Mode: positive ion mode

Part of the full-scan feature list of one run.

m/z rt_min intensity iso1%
441.421 17.32 9.7e1 -
717.702 17.32 6.3e1 -
571.603 17.32 5.9e1 -
1052.927 17.32 5.9e1 -
474.405 17.33 1.8e2 -
459.363 17.33 1.7e2 -
665.672 17.33 1.3e2 -
457.362 17.33 9.7e1 -
1068.954 17.33 5.1e1 -
692.695 17.34 1.5e2 -
663.653 17.34 1.5e2 -
687.648 17.34 1.1e2 -
669.604 17.34 1.0e2 -
511.396 17.34 7.8e1 -
555.570 17.34 1.6e2 -
677.675 17.34 1.4e2 -
443.343 17.34 1.3e2 -
625.536 17.34 1.2e2 -
368.321 17.34 9.0e1 -
418.338 17.34 8.7e1 -
689.538 17.34 8.6e1 -
369.327 17.34 6.5e1 -
407.339 17.35 1.9e2 -
527.435 17.35 1.8e2 -
702.548 17.35 1.5e2 -
658.518 17.35 1.4e2 -
624.540 17.35 1.3e2 -
611.520 17.35 1.1e2 -
688.533 17.35 1.1e2 -
689.674 17.35 1.1e2 -
701.562 17.35 6.5e1 -
585.504 17.36 2.0e2 -
453.418 17.36 2.0e2 -
470.466 17.36 1.8e2 -
668.604 17.36 1.8e2 -
627.543 17.36 1.7e2 -
904.705 17.36 1.5e2 65
429.325 17.36 1.4e2 -
357.268 17.36 1.3e2 -
383.336 17.36 1.3e2 -
